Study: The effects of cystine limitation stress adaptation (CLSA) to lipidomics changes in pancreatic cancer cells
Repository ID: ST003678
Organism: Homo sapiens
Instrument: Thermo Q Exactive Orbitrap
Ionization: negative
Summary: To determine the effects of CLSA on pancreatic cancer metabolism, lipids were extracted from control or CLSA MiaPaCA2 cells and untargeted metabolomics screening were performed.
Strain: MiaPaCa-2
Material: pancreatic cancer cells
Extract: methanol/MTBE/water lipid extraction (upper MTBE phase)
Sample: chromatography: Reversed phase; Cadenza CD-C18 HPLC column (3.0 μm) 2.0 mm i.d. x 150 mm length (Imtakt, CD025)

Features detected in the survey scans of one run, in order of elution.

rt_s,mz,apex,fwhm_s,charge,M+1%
937,779.4775,1.9e5,18,-,-
937,905.5244,1.8e5,10,-,-
937,452.1775,1.8e5,25,-,-
937,215.0568,1.8e5,50,-,-
937,408.1515,1.8e5,14,-,-
937,453.3955,1.7e5,49,-,-
937,815.5321,1.4e5,16,-,-
937,230.9562,1.3e5,56,-,-
937,189.0412,1.3e5,12,-,-
937,758.5386,1.2e5,31,1,52
937,527.4682,1.2e5,17,-,-
937,241.0721,1.1e5,22,-,-
937,283.2645,1.1e5,25,-,-
937,255.0265,1.1e5,78,-,-
937,156.9819,1.0e5,20,-,-
937,350.1099,9.8e4,47,-,-
937,396.1517,9.7e4,15,-,-
937,369.0362,9.0e4,20,-,-
937,507.2084,8.8e4,42,-,-
937,593.2826,8.7e4,85,-,-
937,551.2706,8.5e4,61,-,-
937,394.1360,8.1e4,13,-,-
937,231.0514,8.1e4,53,-,-
937,454.1938,7.9e4,19,-,-
937,766.5443,7.9e4,20,-,-
937,419.0330,7.9e4,28,-,-
937,501.1966,7.9e4,109,-,-
937,364.1255,7.7e4,22,-,-
937,466.1934,7.1e4,16,-,-
937,242.1767,7.0e4,22,-,-
937,329.2704,7.0e4,18,-,-
937,913.6065,6.8e4,75,-,-
937,451.2191,6.3e4,60,-,-
940,754.2193,1.7e5,12,-,-
940,159.9765,1.5e5,22,-,-
940,436.1823,1.5e5,15,-,-
940,420.1965,1.1e5,22,-,-
940,230.9866,1.0e5,42,-,-
940,392.1562,1.0e5,33,-,-
940,363.1302,9.5e4,28,-,-
